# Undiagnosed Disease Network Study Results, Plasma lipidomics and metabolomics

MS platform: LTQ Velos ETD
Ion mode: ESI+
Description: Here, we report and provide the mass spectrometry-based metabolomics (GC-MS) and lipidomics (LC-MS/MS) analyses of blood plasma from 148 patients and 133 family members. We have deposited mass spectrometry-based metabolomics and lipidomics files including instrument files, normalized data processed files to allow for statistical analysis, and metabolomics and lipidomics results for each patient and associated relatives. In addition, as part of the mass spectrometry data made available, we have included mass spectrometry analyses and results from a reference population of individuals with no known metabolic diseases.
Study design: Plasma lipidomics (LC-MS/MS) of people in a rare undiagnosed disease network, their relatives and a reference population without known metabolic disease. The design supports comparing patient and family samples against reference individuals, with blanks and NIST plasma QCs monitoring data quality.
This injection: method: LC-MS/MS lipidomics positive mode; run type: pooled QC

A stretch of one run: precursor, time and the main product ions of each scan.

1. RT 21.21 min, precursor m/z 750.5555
{"mz": [184.074,185.066,186.167,364.315,387.326,390.318,392.436,603.690,604.658,609.674,625.613,626.621,651.592,663.608,706.690,707.610,732.680], "relInt": [100.0,20.6,4.5,9.4,4.0,12.6,9.9,2.3,2.5,3.2,56.3,46.5,3.4,4.0,7.7,8.9,8.5]}

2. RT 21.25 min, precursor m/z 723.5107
{"mz": [184.042,185.074,186.125,551.252,593.216,598.572,599.515,603.712,617.474,625.566,626.499,663.381,664.491,679.547,680.671,704.987,705.594,706.504], "relInt": [16.5,5.2,8.4,3.1,8.4,19.3,44.6,7.3,2.8,100.0,4.6,33.1,49.4,5.1,3.8,4.5,19.7,11.5]}

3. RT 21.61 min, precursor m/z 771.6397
{"mz": [184.084,185.061,710.622,711.639,712.630,753.734], "relInt": [100.0,2.0,2.9,19.5,5.2,12.6]}

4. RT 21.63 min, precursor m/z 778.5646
{"mz": [385.316,386.324,387.320,389.369,390.300,390.952,392.329,393.299,394.278,418.359,637.656,653.649,749.236,759.629,760.630], "relInt": [15.0,26.0,10.0,34.5,100.0,3.1,71.4,79.1,27.1,3.4,5.9,2.1,3.5,15.8,38.5]}

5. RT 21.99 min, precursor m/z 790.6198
{"mz": [184.072,185.042,186.038,747.513], "relInt": [100.0,16.9,2.3,9.8]}

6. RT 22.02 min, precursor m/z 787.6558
{"mz": [184.065,185.022,186.117,727.611,766.635,768.674,769.701], "relInt": [100.0,20.4,5.5,2.1,2.0,6.4,19.2]}

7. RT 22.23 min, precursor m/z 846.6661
{"mz": [139.050,146.981,162.127,174.082,184.073,225.165,458.063,509.937,663.570,787.556], "relInt": [4.7,14.5,5.9,5.0,100.0,5.5,7.0,5.9,12.8,21.2]}

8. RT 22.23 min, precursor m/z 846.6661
{"mz": [184.148,531.540,661.634,663.715,692.313,703.962,787.026,787.667,788.695,807.762,808.813,816.111,816.803,817.927,829.034,829.876,833.681,837.360], "relInt": [5.1,3.3,31.9,3.0,2.9,2.8,11.1,75.3,100.0,7.6,3.3,7.3,6.2,2.7,5.3,2.7,4.3,7.8]}

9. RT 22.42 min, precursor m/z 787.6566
{"mz": [184.039,185.050,186.061,768.725,769.708], "relInt": [100.0,16.1,3.4,7.6,10.0]}

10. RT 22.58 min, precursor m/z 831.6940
{"mz": [184.082,813.812], "relInt": [100.0,9.5]}

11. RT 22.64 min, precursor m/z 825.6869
{"mz": [184.061,185.027,642.658,765.756,766.678,795.576,796.440,807.774], "relInt": [100.0,7.3,2.9,13.9,20.5,4.9,11.9,10.8]}

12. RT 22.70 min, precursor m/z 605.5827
{"mz": [299.288,300.284,345.366,346.357,569.775,570.638,588.565,589.236,605.578], "relInt": [57.4,2.7,2.7,45.8,4.1,57.8,100.0,2.1,6.1]}

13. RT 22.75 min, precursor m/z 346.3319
{"mz": [81.112,93.085,97.108,107.101,109.112,111.151,121.101,123.153,125.168,135.107,136.105,139.122,149.121,254.284,272.286,272.907,290.293,328.232], "relInt": [9.2,4.0,8.6,4.9,7.9,8.3,17.4,5.2,3.9,19.2,6.6,4.8,10.7,53.3,100.0,4.5,7.1,7.4]}

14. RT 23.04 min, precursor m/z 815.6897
{"mz": [184.080,185.039,186.069,690.712,691.701,796.823,797.796,815.699], "relInt": [100.0,25.9,9.4,4.3,6.7,3.7,29.4,30.8]}

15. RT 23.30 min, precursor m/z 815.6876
{"mz": [184.024,185.077,186.053,797.709], "relInt": [100.0,28.9,9.7,31.4]}

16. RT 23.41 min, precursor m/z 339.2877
{"mz": [81.081,95.078,107.096,109.084,111.122,121.074,123.136,125.128,135.101,149.131,151.144,163.135,165.175,167.167,177.153,247.271,265.278,321.272], "relInt": [13.1,22.2,5.3,17.0,9.1,17.3,7.6,4.2,24.9,15.3,7.2,10.6,6.9,4.2,8.7,52.1,100.0,8.8]}

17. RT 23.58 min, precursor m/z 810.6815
{"mz": [125.000,146.982,184.073,185.077,626.583,627.588,750.576,751.580], "relInt": [3.2,12.9,100.0,2.0,52.3,49.1,19.1,23.4]}

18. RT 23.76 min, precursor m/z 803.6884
{"mz": [184.005,185.026,186.048,784.752,785.762], "relInt": [100.0,17.1,2.9,17.1,8.7]}

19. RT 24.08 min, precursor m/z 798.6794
{"mz": [125.000,184.073,185.077,264.268,615.628], "relInt": [3.5,100.0,7.4,11.4,2.0]}

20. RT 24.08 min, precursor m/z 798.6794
{"mz": [184.049,497.467,615.797,618.669,636.637,738.618,739.677,780.751,781.710], "relInt": [7.3,2.4,2.1,22.4,9.1,9.1,7.2,100.0,2.7]}

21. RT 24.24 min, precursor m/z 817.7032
{"mz": [184.040,185.061,186.101,799.830], "relInt": [100.0,25.5,9.2,27.1]}

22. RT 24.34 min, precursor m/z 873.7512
{"mz": [599.513,632.742,635.500,690.061,690.726,743.585,750.887,813.775,814.745,815.758,837.858,838.951,843.774,844.594,854.130,855.222,855.882,856.751], "relInt": [25.1,17.1,38.4,33.6,41.9,15.1,14.9,38.1,54.7,28.2,65.9,37.6,17.8,15.4,14.1,42.6,100.0,52.9]}

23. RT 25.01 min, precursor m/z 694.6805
{"mz": [309.298,311.316,385.435,564.278,593.374,618.629,620.325,632.516,634.474,635.442,636.551,637.443,650.529,658.817,659.646,676.680,677.536,685.943], "relInt": [37.6,36.6,8.2,3.8,2.9,7.9,4.9,2.9,12.2,7.4,17.8,4.1,3.1,10.3,5.8,100.0,23.2,5.5]}

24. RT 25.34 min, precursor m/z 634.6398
{"mz": [252.268,253.272,254.275,264.268,265.271,266.274,282.279,283.282,284.284,368.388,369.392,616.636,634.643], "relInt": [10.3,12.6,3.9,76.4,100.0,28.6,18.5,24.6,6.6,7.6,3.2,14.5,5.2]}

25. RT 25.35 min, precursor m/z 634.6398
{"mz": [265.321,266.302,282.292,283.320,284.314,603.737,604.700,615.707,616.669,617.408], "relInt": [53.0,17.5,6.3,5.9,2.4,11.7,11.6,91.4,100.0,2.3]}

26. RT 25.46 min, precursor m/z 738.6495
{"mz": [438.450,439.500,440.464,441.412,464.456,465.451,492.449,493.436,519.499,520.531,521.489,548.533,549.537,576.585,577.571,703.778,720.912,721.747], "relInt": [7.8,50.2,100.0,79.2,15.1,15.5,11.0,12.7,21.9,70.0,93.1,8.0,13.5,10.0,17.2,7.2,8.6,21.9]}

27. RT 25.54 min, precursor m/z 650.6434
{"mz": [279.291,280.265,300.278,311.188,423.035,520.357,563.394,590.457,591.400,592.482,593.323,594.382,604.621,614.506,615.455,632.666,633.390,650.650], "relInt": [3.1,3.5,6.8,2.4,1.8,2.2,1.9,5.8,4.0,2.8,4.5,5.1,1.9,3.0,1.9,47.1,13.0,100.0]}

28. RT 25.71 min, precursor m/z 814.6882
{"mz": [95.010,95.085,95.972,184.073,243.809,251.231,256.254,303.032,517.420,519.439,530.369,597.485,675.358,709.575,796.573,797.581,798.572], "relInt": [18.7,43.2,17.2,94.7,20.8,21.6,23.4,24.5,60.7,74.7,21.5,34.6,23.1,21.4,100.0,84.4,52.9]}

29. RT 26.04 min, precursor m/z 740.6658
{"mz": [439.431,440.470,441.438,466.457,467.453,468.472,469.492,494.507,495.491,521.582,522.546,523.515,550.584,551.584,579.590,704.775,722.804,723.695], "relInt": [25.3,58.5,42.2,11.4,12.2,5.8,4.7,9.8,13.4,14.0,51.6,62.5,7.6,12.8,9.7,11.4,100.0,23.2]}

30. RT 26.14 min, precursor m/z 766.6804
{"mz": [465.479,466.485,467.496,468.505,469.452,491.489,492.510,493.489,519.502,520.518,521.523,547.554,548.559,549.559,576.593,577.597,748.771,749.741], "relInt": [9.7,22.1,54.6,100.0,78.9,13.0,33.3,28.7,11.1,36.3,37.9,6.8,29.4,35.2,25.4,36.8,8.3,28.4]}

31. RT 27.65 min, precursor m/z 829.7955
{"mz": [95.085,109.101,123.117,135.117,225.221,254.286,272.296,299.258,523.471,570.546], "relInt": [6.8,4.4,3.0,2.6,10.4,2.3,7.8,2.6,45.5,100.0]}

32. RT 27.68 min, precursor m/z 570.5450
{"mz": [135.092,149.168,207.234,225.222,254.316,271.316,272.318,299.283,328.332,496.561], "relInt": [8.4,5.6,5.5,52.6,24.6,8.8,100.0,22.8,22.0,12.2]}

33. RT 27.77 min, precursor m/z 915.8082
{"mz": [381.294,383.275,493.117,557.666,566.567,575.791,592.673,593.720,620.611,633.167,640.855,655.841,854.469,877.824,881.049,897.047,897.959,898.915], "relInt": [10.0,10.7,10.5,19.2,14.4,10.7,19.5,18.2,9.8,18.0,12.8,12.5,9.9,11.9,14.0,52.5,65.4,100.0]}

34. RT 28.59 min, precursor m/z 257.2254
{"mz": [81.108,95.102,107.102,109.100,121.121,133.083,135.109,147.118,149.129,159.156,161.130,163.151,173.183,175.165,187.160,201.161,215.155,229.242], "relInt": [6.1,15.3,9.7,12.2,23.6,6.8,58.7,62.8,38.7,4.4,84.1,13.1,10.1,100.0,17.5,47.9,17.6,13.7]}

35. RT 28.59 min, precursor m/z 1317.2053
{"mz": [487.359,504.317,773.712,1071.226,1119.817,1227.686,1228.403,1232.305,1235.738,1240.062,1262.808,1268.914,1270.900,1274.726,1287.356,1299.291,1300.229,1308.572], "relInt": [32.8,37.6,29.8,71.5,74.9,68.8,36.1,36.0,72.3,40.9,65.3,64.6,39.4,58.9,34.7,100.0,98.5,32.0]}

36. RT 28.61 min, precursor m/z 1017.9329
{"mz": [243.180,369.362,493.517,565.529,647.639,649.610,661.613,729.673,737.802], "relInt": [2.4,100.0,8.4,8.4,27.8,58.3,2.8,5.0,4.1]}

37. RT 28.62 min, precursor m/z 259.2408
{"mz": [95.131,107.107,119.079,121.085,123.119,133.092,135.155,147.135,149.164,161.177,163.142,165.204,175.159,177.156,189.172,203.209,217.180,231.219], "relInt": [22.9,10.5,17.2,11.7,10.0,40.2,13.2,82.6,28.1,39.5,26.6,10.7,42.2,26.1,43.1,100.0,14.9,14.3]}

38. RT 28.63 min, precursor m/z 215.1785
{"mz": [93.081,95.054,97.134,105.088,107.141,109.094,119.078,121.080,123.129,131.144,133.055,135.056,145.075,147.073,159.191,173.091,187.188,197.112], "relInt": [4.5,10.7,3.1,22.6,18.6,4.8,42.9,33.0,3.8,14.8,83.6,23.9,55.1,13.9,100.0,46.1,79.6,2.2]}

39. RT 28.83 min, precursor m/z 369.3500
{"mz": [135.088,147.110,149.117,161.098,175.138,189.146,203.179,205.173,215.160,219.191,229.192,233.230,243.212,257.201,259.259,273.254,287.241,313.276], "relInt": [42.6,48.9,35.6,61.5,38.7,54.3,48.7,22.0,28.5,32.2,28.0,66.6,100.0,50.4,50.5,38.0,54.9,21.1]}

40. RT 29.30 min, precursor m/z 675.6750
{"mz": [305.232,306.237,307.223,369.403,370.395,371.381], "relInt": [78.7,100.0,36.8,2.7,5.4,3.6]}

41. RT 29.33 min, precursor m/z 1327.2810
{"mz": [495.707,675.711,695.736,779.801,896.553,1115.333,1128.459,1132.823,1148.765,1197.023,1263.226,1267.285,1268.977,1269.851,1273.647,1291.956,1298.526,1309.467], "relInt": [29.6,21.5,30.9,31.1,22.2,31.1,21.3,26.5,39.7,39.7,64.0,78.1,100.0,34.6,68.7,52.5,36.3,73.2]}

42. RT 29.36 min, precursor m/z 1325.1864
{"mz": [593.364,674.618,801.055,1072.809,1110.648,1204.466,1236.287,1238.165,1250.904,1265.107,1268.390,1272.408,1279.385,1282.235,1285.552,1289.886,1295.279,1308.071], "relInt": [19.8,91.4,20.8,19.1,20.6,25.1,17.7,20.2,19.8,44.1,33.8,20.5,21.5,38.6,35.3,19.6,100.0,17.9]}

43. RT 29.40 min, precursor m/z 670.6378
{"mz": [284.293,303.251,311.355,312.362,369.366,370.371,397.171,425.332,482.908,583.264,610.519,611.497,612.562,613.421,635.511,652.679,653.626,670.633], "relInt": [6.0,63.8,6.5,5.9,13.5,25.1,6.8,4.8,4.8,4.7,5.0,4.8,7.4,8.4,7.2,41.6,23.6,100.0]}

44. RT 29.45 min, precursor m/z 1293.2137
{"mz": [541.491,808.523,821.703,994.267,1041.821,1043.007,1059.964,1082.324,1104.433,1110.307,1125.774,1137.978,1165.751,1234.380,1257.589,1264.512,1275.898,1276.752], "relInt": [22.6,26.2,31.7,24.4,83.4,42.4,27.1,36.4,21.6,25.1,50.8,20.5,22.2,39.5,20.7,27.5,100.0,50.4]}

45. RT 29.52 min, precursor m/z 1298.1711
{"mz": [673.589,885.805,963.874,1014.998,1041.989,1045.973,1078.895,1165.986,1210.418,1223.876,1235.194,1238.256,1240.330,1262.854,1267.319,1279.275,1280.353,1298.165], "relInt": [4.5,2.0,1.8,2.1,2.0,1.8,2.0,1.8,2.6,2.0,2.2,3.6,3.3,2.9,2.4,4.6,7.0,100.0]}

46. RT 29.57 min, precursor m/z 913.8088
{"mz": [599.624,600.575,606.681,608.663,627.670,628.648,629.630,630.622,631.621,655.673,656.675], "relInt": [7.0,13.7,7.3,4.4,46.1,100.0,31.9,48.0,4.7,5.5,14.7]}

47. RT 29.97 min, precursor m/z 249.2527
{"mz": [118.106,132.109,189.130,231.125], "relInt": [31.1,100.0,2.1,10.3]}

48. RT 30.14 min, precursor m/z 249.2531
{"mz": [118.147,132.145,189.144,207.161,231.153], "relInt": [30.1,100.0,2.2,2.5,10.2]}

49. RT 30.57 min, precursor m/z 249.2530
{"mz": [118.138,132.120,231.193], "relInt": [27.2,100.0,11.8]}

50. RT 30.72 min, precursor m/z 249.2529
{"mz": [118.128,132.161,189.227,203.234,231.173], "relInt": [28.1,100.0,2.3,2.0,10.2]}

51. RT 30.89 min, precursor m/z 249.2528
{"mz": [118.143,132.121,231.133], "relInt": [29.2,100.0,11.1]}

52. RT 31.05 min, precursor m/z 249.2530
{"mz": [118.138,132.061,188.961,231.207], "relInt": [30.2,100.0,2.1,12.2]}

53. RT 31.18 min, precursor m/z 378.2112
{"mz": [106.908,123.080,153.890,198.233,204.132,225.119,248.840,276.005,290.149,301.692,305.089,319.174,360.182,360.257], "relInt": [40.3,100.0,40.1,54.9,35.1,38.2,40.0,51.0,48.3,51.3,39.9,44.6,67.2,83.2]}

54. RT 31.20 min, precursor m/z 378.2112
{"mz": [97.077,99.079,111.132,115.081,141.131,155.181,195.152,248.261,290.178,318.224,319.274,320.201,332.366,336.261,341.997,343.195,360.284,361.231], "relInt": [10.3,13.7,10.7,23.3,10.6,8.2,8.9,11.9,13.8,31.4,29.2,13.6,10.3,17.7,8.2,11.2,100.0,65.7]}

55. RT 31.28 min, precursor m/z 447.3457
{"mz": [85.109,99.122,141.150,142.138,149.090,169.191,289.151,290.143,307.167,308.192,318.237,388.089,390.329,413.296,429.352,430.306,431.244,447.349], "relInt": [31.5,28.6,82.2,50.0,6.0,5.6,73.0,100.0,18.4,30.1,5.4,11.0,5.2,7.4,5.0,21.0,18.5,84.7]}

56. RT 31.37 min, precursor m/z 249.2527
{"mz": [118.125,132.144,221.231,231.142], "relInt": [27.6,100.0,2.3,11.7]}

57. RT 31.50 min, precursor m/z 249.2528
{"mz": [118.122,132.147,189.124,191.157,231.144], "relInt": [26.3,100.0,2.5,2.0,12.1]}

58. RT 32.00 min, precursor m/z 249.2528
{"mz": [118.102,132.095,203.159,207.102,231.148], "relInt": [27.7,100.0,2.0,2.1,10.0]}

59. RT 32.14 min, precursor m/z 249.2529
{"mz": [118.098,132.089,203.231,231.129], "relInt": [28.1,100.0,2.3,10.3]}

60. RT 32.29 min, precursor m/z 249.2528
{"mz": [118.118,132.107,189.206,231.122], "relInt": [27.5,100.0,2.6,10.9]}

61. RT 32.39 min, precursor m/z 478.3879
{"mz": [365.305,391.420,393.212,417.497,418.239,419.218,420.218,421.294,432.291,433.399,435.281,437.216,442.345,443.264,459.653,460.400,461.324,462.345], "relInt": [11.3,20.0,15.2,14.5,42.3,44.3,32.7,35.5,9.9,15.7,12.4,11.2,16.0,29.9,13.5,92.8,100.0,11.8]}

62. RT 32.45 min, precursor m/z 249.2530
{"mz": [132.152,189.168,203.089,231.126], "relInt": [100.0,3.0,2.8,10.8]}

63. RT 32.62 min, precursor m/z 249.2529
{"mz": [118.113,132.118,189.156,203.172,231.127], "relInt": [29.2,100.0,2.7,2.3,11.3]}

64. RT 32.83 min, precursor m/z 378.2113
{"mz": [95.085,97.064,99.044,101.059,111.079,113.059,115.076,123.080,141.090,165.989,219.934,317.148,324.938,332.195,360.258,360.294,360.335,364.659], "relInt": [52.3,69.6,100.0,58.1,42.9,51.5,52.1,57.4,68.4,42.1,47.3,49.9,41.8,46.7,75.8,51.1,53.1,45.7]}

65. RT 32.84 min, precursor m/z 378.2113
{"mz": [95.064,98.957,113.120,115.155,123.001,157.175,195.148,248.258,290.198,293.114,304.174,315.120,318.310,319.225,342.277,343.256,360.342,361.261], "relInt": [7.8,18.1,8.0,10.0,8.8,12.7,8.9,10.0,7.2,14.4,7.6,8.2,28.4,26.2,7.5,12.1,100.0,42.6]}

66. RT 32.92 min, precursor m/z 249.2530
{"mz": [118.130,132.149,189.171,203.181,207.099,231.164], "relInt": [26.8,100.0,2.1,3.3,2.1,11.2]}

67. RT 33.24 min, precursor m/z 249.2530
{"mz": [118.102,132.115,189.144,231.134], "relInt": [29.6,100.0,2.5,11.7]}

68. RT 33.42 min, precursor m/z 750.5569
{"mz": [493.419,507.428,534.372,620.478,662.680,663.500,665.114,676.364,689.856,690.555,692.447,705.965,706.652,714.349,715.363,731.803,732.624,733.587], "relInt": [12.9,17.2,11.3,24.3,16.9,13.4,43.9,9.8,41.7,40.2,21.2,13.3,8.5,23.2,35.1,16.1,100.0,45.1]}

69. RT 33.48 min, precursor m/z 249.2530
{"mz": [118.109,132.115,203.201,207.129,231.101], "relInt": [29.0,100.0,2.2,2.1,10.5]}

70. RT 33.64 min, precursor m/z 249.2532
{"mz": [118.121,132.158,191.156,203.178,231.140], "relInt": [28.3,100.0,2.2,2.3,10.5]}

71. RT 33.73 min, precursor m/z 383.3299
{"mz": [123.035,163.106,179.193,239.193,251.142,253.185,281.230,295.168,301.234,309.144,323.218,324.265,325.166,327.117,337.316,339.202,365.246,366.259], "relInt": [12.1,7.9,6.9,7.7,9.3,17.7,7.5,18.0,10.4,12.5,38.2,7.8,15.8,35.0,8.0,7.0,100.0,9.9]}

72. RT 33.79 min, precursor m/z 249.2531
{"mz": [118.140,132.122,189.132,203.187,231.206], "relInt": [29.3,100.0,2.3,2.1,10.5]}

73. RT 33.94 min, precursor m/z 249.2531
{"mz": [118.137,132.120,203.261,207.104,231.209], "relInt": [26.9,100.0,2.4,2.4,10.2]}

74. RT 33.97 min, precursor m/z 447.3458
{"mz": [85.102,86.093,99.069,100.090,141.092,142.137,149.030,289.105,290.121,307.194,308.151,363.144,388.265,389.154,413.235,429.368,430.274,431.182], "relInt": [32.5,9.3,31.1,6.4,83.5,51.0,5.9,70.6,100.0,17.5,30.2,7.5,8.5,6.0,6.0,6.0,23.6,27.7]}
